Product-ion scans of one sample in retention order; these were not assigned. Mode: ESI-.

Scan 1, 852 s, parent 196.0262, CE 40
mass/charge: 132.0135; 176.0209; 133.0098; 178.0164; 106.1083
Rel. Int.: 100; 70; 58; 29; 29

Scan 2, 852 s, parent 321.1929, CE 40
mass/charge: 321.1928; 76.9703; 303.1823; 150.9893; 94.9809; 305.1616; 287.1514; 134.9943; 74.9911; 152.9686; 136.9734; 149.0098; 93.0017; 161.0107
Rel. Int.: 100; 45; 44; 9; 8; 7; 6; 4; 4; 4; 3; 2; 2; 1

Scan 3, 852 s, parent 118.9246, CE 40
mass/charge: 118.9247; 101.9247; 99.9261; 102.9310
Rel. Int.: 100; 3; 2; 1

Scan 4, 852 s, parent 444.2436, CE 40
mass/charge: 444.2443; 302.2774; 178.0900; 348.8189; 356.4301; 91.0129; 178.9028; 86.0689; 59.0451
Rel. Int.: 100; 9; 7; 6; 6; 6; 6; 6; 5

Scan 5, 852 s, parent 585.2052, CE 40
mass/charge: 116.9291; 180.8909; 115.9217; 302.2722; 149.1329; 65.9287
Rel. Int.: 100; 73; 58; 21; 13; 11

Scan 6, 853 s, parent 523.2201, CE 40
mass/charge: 302.2845; 505.2089; 116.9289; 519.0772; 141.1588; 263.1970; 93.1008; 124.9321; 90.0473
Rel. Int.: 100; 78; 30; 25; 22; 21; 21; 21; 19

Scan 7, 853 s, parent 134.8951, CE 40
mass/charge: 134.8951; 99.9263; 120.9775; 117.9198; 58.9327
Rel. Int.: 100; 6; 1; 1; 1

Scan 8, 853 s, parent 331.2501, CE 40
mass/charge: 331.2473; 142.9255; 101.0251; 79.9576; 302.3019; 313.0346; 120.8398; 81.9240
Rel. Int.: 100; 37; 27; 19; 18; 16; 16; 12

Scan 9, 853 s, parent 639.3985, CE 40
mass/charge: 395.1761; 302.2923; 363.1494; 639.3939; 345.9974; 276.7082; 404.3237; 114.9643; 91.9621
Rel. Int.: 100; 49; 36; 28; 13; 13; 11; 10; 10

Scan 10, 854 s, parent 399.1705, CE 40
mass/charge: 154.9478; 399.1706; 172.9584; 381.1603
Rel. Int.: 100; 11; 8; 3

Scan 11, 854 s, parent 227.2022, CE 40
mass/charge: 227.2021; 51.9042
Rel. Int.: 100; 1

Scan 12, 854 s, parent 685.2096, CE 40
mass/charge: 78.9593; 625.1852; 381.1609; 625.3687; 302.2990; 314.9556; 363.1505; 152.9964; 155.9035; 538.1553; 227.9237; 96.9700; 292.2964; 459.1343; 354.3011
Rel. Int.: 100; 81; 58; 29; 16; 16; 16; 16; 11; 8; 8; 7; 7; 6; 6

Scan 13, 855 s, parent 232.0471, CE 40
mass/charge: 232.0472; 143.9257; 142.9256; 59.0140; 214.9175; 124.9335; 107.9700
Rel. Int.: 100; 30; 24; 10; 9; 7; 6

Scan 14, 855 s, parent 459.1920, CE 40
mass/charge: 154.9481; 302.2996; 399.1709; 214.9152; 270.9232; 113.8865; 115.0258; 194.1868
Rel. Int.: 100; 32; 30; 17; 9; 8; 8; 8

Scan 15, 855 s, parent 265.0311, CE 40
mass/charge: 133.0097; 131.0143; 265.0321; 96.9605; 221.0237; 247.0218; 205.2032
Rel. Int.: 100; 26; 26; 24; 21; 9; 8

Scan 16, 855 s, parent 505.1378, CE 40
mass/charge: 505.1373; 142.9257; 325.1856; 293.3024; 410.2921; 54.0105
Rel. Int.: 100; 35; 34; 33; 29; 28

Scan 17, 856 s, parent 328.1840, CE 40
mass/charge: 328.1856; 185.0080; 186.0113; 184.0152; 302.3051; 87.9774
Rel. Int.: 100; 25; 20; 2; 2; 1

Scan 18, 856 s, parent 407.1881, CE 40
mass/charge: 325.1848; 183.0128; 302.2936; 152.9966; 325.1401
Rel. Int.: 100; 32; 7; 5; 4

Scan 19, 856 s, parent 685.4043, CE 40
mass/charge: 78.9593; 381.1613; 625.1885; 625.3774; 363.1486; 152.9970; 302.3097; 302.2725; 651.1826; 626.1827; 314.9554; 210.9570; 260.7664; 155.9034; 349.8048; 148.1002; 242.0729; 354.0017
Rel. Int.: 100; 82; 60; 34; 22; 20; 18; 18; 11; 10; 10; 10; 10; 9; 8; 8; 8; 8

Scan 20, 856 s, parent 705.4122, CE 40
mass/charge: 705.4149; 96.9605; 302.2899; 79.9577; 153.1224; 327.2463; 540.1840; 144.1263; 176.1230; 74.9015
Rel. Int.: 100; 64; 27; 12; 11; 10; 10; 9; 9; 8

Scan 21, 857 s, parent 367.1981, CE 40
mass/charge: 302.2913; 96.9603; 258.2256; 68.0762; 89.9375
Rel. Int.: 100; 69; 41; 38; 31

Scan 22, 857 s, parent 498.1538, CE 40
mass/charge: 456.1406; 438.1347; 302.2926; 414.1317; 211.9027; 394.1397; 109.8930; 93.0720; 104.8909; 62.9378
Rel. Int.: 100; 78; 50; 38; 17; 16; 15; 15; 14; 13

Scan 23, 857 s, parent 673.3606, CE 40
mass/charge: 325.1847; 183.0121; 673.3561; 302.3010; 325.2254; 490.8719; 564.1054; 454.2065; 104.0269; 61.0714
Rel. Int.: 100; 36; 18; 9; 6; 6; 5; 4; 4; 4

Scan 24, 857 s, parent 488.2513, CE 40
mass/charge: 488.2472; 131.0141; 130.0178; 444.2463; 302.2833; 357.2308; 356.2312; 211.8660; 76.0139; 191.0895; 53.0067
Rel. Int.: 100; 49; 46; 35; 34; 27; 23; 17; 16; 15; 15

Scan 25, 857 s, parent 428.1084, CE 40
mass/charge: 428.1111; 99.9262; 182.9790; 100.9262; 302.2842; 362.1508; 101.9246; 364.1504; 168.9638; 183.9796; 169.9629
Rel. Int.: 100; 42; 37; 35; 33; 27; 22; 20; 19; 19; 9

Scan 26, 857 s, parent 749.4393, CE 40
mass/charge: 749.4307; 302.2867; 96.9606; 59.9443; 591.7066; 587.2308; 466.5382; 102.0241; 109.9839; 80.0148
Rel. Int.: 100; 80; 78; 29; 27; 26; 25; 24; 23; 22

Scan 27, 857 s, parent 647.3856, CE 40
mass/charge: 302.2939; 350.3124; 78.9596; 174.9989; 50.9394; 444.7013
Rel. Int.: 100; 38; 38; 36; 34; 33

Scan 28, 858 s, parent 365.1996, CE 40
mass/charge: 120.9774; 138.9875; 365.2009; 302.2995
Rel. Int.: 100; 19; 18; 11

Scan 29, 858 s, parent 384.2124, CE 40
mass/charge: 59.0140; 60.0175; 324.1963; 302.2856; 61.0182; 338.6710
Rel. Int.: 100; 13; 11; 5; 5; 4

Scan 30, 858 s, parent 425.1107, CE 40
mass/charge: 425.1106; 99.9262; 361.1489; 218.9762; 183.0124; 325.1841; 115.9209; 282.9378
Rel. Int.: 100; 93; 34; 15; 9; 6; 5; 3

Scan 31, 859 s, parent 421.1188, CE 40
mass/charge: 421.1186; 251.9229; 237.8703; 233.9126; 234.9191; 236.8627; 99.9260; 261.9437; 302.2851; 177.9036; 406.0961; 236.8984; 403.1091; 235.8906; 260.9335; 289.9737; 279.9544; 177.0169
Rel. Int.: 100; 25; 19; 16; 13; 12; 10; 9; 8; 6; 6; 4; 4; 4; 3; 3; 3; 2

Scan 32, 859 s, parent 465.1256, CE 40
mass/charge: 465.1247; 116.9289; 421.1182; 302.2937; 251.9204; 142.9259; 233.9114; 406.0934; 261.9423; 237.8712; 59.0139; 99.9262; 80.9770; 245.0389
Rel. Int.: 100; 76; 59; 27; 22; 15; 14; 13; 11; 11; 10; 8; 7; 7

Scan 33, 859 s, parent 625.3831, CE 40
mass/charge: 381.1602; 78.9593; 363.1501; 625.3797; 314.9575; 302.2946; 365.1295; 538.1579; 152.9962; 210.9566; 150.9810; 381.1029; 155.9039; 209.0365; 397.0676; 96.9695; 339.7771; 130.9441
Rel. Int.: 100; 48; 31; 22; 7; 6; 6; 5; 5; 4; 3; 3; 3; 3; 2; 2; 2; 2

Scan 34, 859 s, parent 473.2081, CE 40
mass/charge: 302.3020; 383.1608; 228.9306; 168.9630; 302.2661; 228.9854; 210.9742; 423.1194; 166.8249; 455.1434; 62.0619
Rel. Int.: 100; 66; 64; 47; 44; 40; 34; 33; 32; 30; 28

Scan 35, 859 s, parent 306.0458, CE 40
mass/charge: 288.0351; 175.0210; 174.0242; 306.0486; 302.3080; 130.0184; 131.0144; 230.8686; 291.0833; 125.1435
Rel. Int.: 100; 94; 83; 27; 19; 19; 17; 17; 17; 15

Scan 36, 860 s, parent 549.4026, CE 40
mass/charge: 227.2021; 549.4030; 142.9252
Rel. Int.: 100; 10; 9

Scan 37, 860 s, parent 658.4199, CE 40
mass/charge: 658.4199; 302.2983; 490.3784; 209.0951; 248.1512; 142.1749; 580.4654
Rel. Int.: 100; 21; 14; 13; 13; 12; 11

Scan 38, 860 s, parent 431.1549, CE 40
mass/charge: 116.9289; 142.9250; 160.9363; 431.1546; 302.2796; 343.1414; 387.1480; 302.3142; 191.1173
Rel. Int.: 100; 87; 81; 45; 23; 21; 19; 17; 11

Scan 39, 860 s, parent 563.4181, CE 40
mass/charge: 227.2019; 302.3096; 302.2701; 189.0393; 142.9253; 411.1134; 70.0723; 254.0881; 404.7846
Rel. Int.: 100; 22; 20; 12; 11; 11; 10; 10; 10

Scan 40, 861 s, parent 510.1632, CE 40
mass/charge: 116.9289; 115.9210; 510.1616; 492.1530; 506.1315; 164.8961; 99.9260; 79.9576; 408.2208; 149.9870; 178.0179; 100.9340; 124.0073; 342.0131; 355.0201; 119.9765; 125.9292; 381.0333
Rel. Int.: 100; 90; 31; 27; 21; 19; 18; 16; 9; 7; 6; 6; 4; 4; 4; 3; 3; 2

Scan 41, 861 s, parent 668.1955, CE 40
mass/charge: 196.8956; 78.9596; 302.2938; 152.9968; 179.8923; 588.1816; 481.2365; 180.9011; 606.1937; 475.8318; 291.7265; 97.0983; 300.3140; 535.1595
Rel. Int.: 100; 98; 56; 49; 43; 34; 25; 24; 20; 19; 18; 17; 16; 16

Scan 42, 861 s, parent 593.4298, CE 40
mass/charge: 78.9591; 197.0704; 88.1532; 51.2889; 50.0775; 69.7514; 114.1753; 116.2222; 111.5786
Rel. Int.: 100; 82; 77; 76; 74; 74; 71; 69; 67

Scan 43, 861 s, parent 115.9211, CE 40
mass/charge: 115.9210; 99.9261; 100.9263
Rel. Int.: 100; 39; 1

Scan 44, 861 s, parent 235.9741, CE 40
mass/charge: 59.0141; 191.9846; 235.9743; 60.0174; 208.9519
Rel. Int.: 100; 8; 5; 3; 2

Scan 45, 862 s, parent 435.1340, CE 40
mass/charge: 435.1339; 237.8698; 265.9372; 302.2945; 372.2122; 405.1236; 233.9113; 80.9701; 236.8612; 235.8933; 253.8309; 99.9262; 420.1055; 139.0457; 149.1342; 273.3083; 202.9809
Rel. Int.: 100; 21; 15; 15; 11; 10; 10; 10; 9; 9; 9; 9; 9; 9; 8; 8; 8

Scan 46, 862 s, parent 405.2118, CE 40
mass/charge: 405.2133; 59.0140; 391.1966; 302.2825; 227.2014; 323.1911; 230.7784; 329.0072
Rel. Int.: 100; 88; 60; 55; 54; 47; 32; 31

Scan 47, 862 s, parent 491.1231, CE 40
mass/charge: 491.1230; 142.9250; 277.9203; 87.8886
Rel. Int.: 100; 25; 22; 18

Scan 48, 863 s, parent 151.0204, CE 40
mass/charge: 131.0143; 132.0130; 136.0170; 151.0202; 118.9009
Rel. Int.: 100; 32; 17; 8; 7

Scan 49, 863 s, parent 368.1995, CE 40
mass/charge: 302.3039; 104.5350; 79.4519; 152.9957; 169.8913; 53.8134
Rel. Int.: 100; 28; 25; 25; 24; 23

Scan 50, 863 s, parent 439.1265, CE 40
mass/charge: 439.1264; 99.9262; 375.1634; 183.0124; 302.2959; 218.9762; 295.1373; 353.1764; 425.1732; 197.0294; 232.9922; 280.0563
Rel. Int.: 100; 66; 25; 11; 11; 6; 6; 5; 5; 5; 4; 4

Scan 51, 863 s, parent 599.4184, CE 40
mass/charge: 277.2188; 302.2948; 200.2460; 339.7173; 341.2904; 367.4430
Rel. Int.: 100; 12; 9; 9; 9; 8

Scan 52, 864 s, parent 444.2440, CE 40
mass/charge: 444.2446; 302.3024; 57.5358; 65.9007
Rel. Int.: 100; 8; 6; 6

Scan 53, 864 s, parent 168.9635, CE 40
mass/charge: 168.9635; 154.9479; 138.9525
Rel. Int.: 100; 85; 12

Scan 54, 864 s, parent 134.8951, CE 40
mass/charge: 134.8951; 99.9262; 120.9771
Rel. Int.: 100; 6; 1

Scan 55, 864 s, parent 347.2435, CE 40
mass/charge: 59.0139; 217.0337; 220.8593; 80.9649; 337.1185; 172.9784
Rel. Int.: 100; 49; 46; 46; 43; 39

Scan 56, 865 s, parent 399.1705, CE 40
mass/charge: 154.9478; 399.1705; 172.9583; 381.1606; 383.1390
Rel. Int.: 100; 11; 8; 4; 2

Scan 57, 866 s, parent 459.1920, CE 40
mass/charge: 154.9480; 399.1712; 172.9586; 423.1132; 214.9139; 168.1347; 112.0831; 421.1364; 365.6798; 219.0986; 96.1168
Rel. Int.: 100; 39; 11; 7; 6; 5; 4; 4; 4; 4; 4

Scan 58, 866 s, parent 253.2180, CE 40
mass/charge: 253.2180; 253.1538; 253.3012
Rel. Int.: 100; 1; 1

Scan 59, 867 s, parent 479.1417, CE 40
mass/charge: 479.1396; 253.2177; 254.2223; 116.9289; 435.1334; 78.9595; 234.9884; 237.8695; 421.1219; 303.3446; 405.1291; 142.9262; 427.9155; 76.0843
Rel. Int.: 100; 70; 69; 61; 29; 26; 21; 16; 15; 15; 13; 12; 12; 12

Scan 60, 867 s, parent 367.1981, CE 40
mass/charge: 302.2716; 302.3138; 328.9399; 338.9028; 283.2083; 116.9452; 67.9573
Rel. Int.: 100; 72; 34; 33; 32; 30; 27

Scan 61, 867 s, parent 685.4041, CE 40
mass/charge: 381.1599; 625.3812; 78.9594; 363.1491; 625.1877; 302.3035; 482.1625; 277.0340; 80.9700; 208.8368; 123.9912
Rel. Int.: 100; 55; 36; 31; 19; 16; 11; 9; 9; 9; 8

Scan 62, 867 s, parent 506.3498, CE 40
mass/charge: 302.2852; 247.9810; 281.9290; 73.0961
Rel. Int.: 100; 34; 33; 32

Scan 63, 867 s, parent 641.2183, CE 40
mass/charge: 78.9592; 196.0390; 397.1756; 395.1741; 302.2988; 396.1806; 581.1987; 214.0490; 310.0547; 222.9678; 583.7195
Rel. Int.: 100; 46; 33; 26; 25; 16; 16; 15; 13; 13; 13

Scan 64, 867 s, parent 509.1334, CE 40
mass/charge: 116.9290; 261.8288; 278.2127; 136.9258; 279.8870; 332.9838; 89.1028; 260.7609
Rel. Int.: 100; 14; 13; 12; 11; 11; 10; 10

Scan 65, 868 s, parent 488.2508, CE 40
mass/charge: 488.2529; 131.0138; 99.9263; 130.0175; 302.2996; 444.2447; 116.9294; 428.1098; 166.1824; 467.1908; 356.2265; 243.1034; 115.9513
Rel. Int.: 100; 60; 46; 44; 40; 31; 25; 22; 22; 21; 20; 20; 19

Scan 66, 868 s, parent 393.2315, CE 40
mass/charge: 149.0094; 379.2156; 393.2358; 361.2058; 303.1826; 302.3060; 167.0194; 339.2012; 302.2645; 351.7040; 367.6546
Rel. Int.: 100; 86; 68; 41; 32; 25; 23; 14; 11; 6; 6

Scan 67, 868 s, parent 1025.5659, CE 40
mass/charge: 524.2793; 500.2796; 303.2343; 78.9595; 327.2336; 302.2963; 196.0384; 140.0124; 283.2443; 149.1348; 731.7329; 221.8896
Rel. Int.: 100; 77; 41; 36; 26; 16; 15; 10; 8; 7; 7; 6

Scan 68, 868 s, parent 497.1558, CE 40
mass/charge: 437.1346; 252.9838; 302.2859; 243.8657; 239.9062; 152.1044; 314.0301; 152.9980
Rel. Int.: 100; 34; 28; 24; 17; 15; 14; 12

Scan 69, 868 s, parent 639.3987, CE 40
mass/charge: 395.1760; 363.1492; 302.2896; 639.3967; 78.9592; 99.0934; 510.9948; 409.9711; 545.6526; 112.8526; 129.9188
Rel. Int.: 100; 35; 27; 20; 9; 6; 6; 6; 6; 6; 5

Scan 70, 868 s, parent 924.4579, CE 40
mass/charge: 524.2791; 78.9594; 601.8123; 284.7935; 353.8275; 183.8186; 757.3821; 302.2811; 341.8649; 382.8801
Rel. Int.: 100; 29; 27; 26; 25; 25; 25; 24; 24; 22

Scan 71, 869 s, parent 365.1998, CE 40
mass/charge: 120.9774; 365.2017; 138.9884; 302.2874; 119.9811; 272.7989; 311.8930; 101.1402; 228.1653
Rel. Int.: 100; 27; 24; 12; 7; 7; 7; 6; 6

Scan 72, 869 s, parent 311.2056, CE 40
mass/charge: 311.2065; 277.2180; 302.2940; 80.9668
Rel. Int.: 100; 52; 23; 10

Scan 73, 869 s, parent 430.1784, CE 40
mass/charge: 430.1781; 253.2180; 59.0141; 116.9292; 160.9363; 142.9254; 254.2242; 159.9396; 386.1916; 235.1148; 337.7296; 329.9439; 184.9753
Rel. Int.: 100; 88; 64; 44; 20; 19; 16; 16; 13; 12; 11; 10; 10

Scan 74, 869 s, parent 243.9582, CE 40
mass/charge: 142.9253; 243.9587; 141.9288; 199.8500; 172.9520
Rel. Int.: 100; 46; 34; 7; 6

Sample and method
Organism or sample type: Mus musculus
Acquired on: Thermo Q Exactive HF hybrid Orbitrap
Genotype: wild type
Material: anterior cingulate cortex
Strain: C57 (wild-type control for Shank3b)
Sample: chromatography: Reversed phase; Thermo Hypersil GOLD aQ (100 x 2.1mm,1.9um)
Study: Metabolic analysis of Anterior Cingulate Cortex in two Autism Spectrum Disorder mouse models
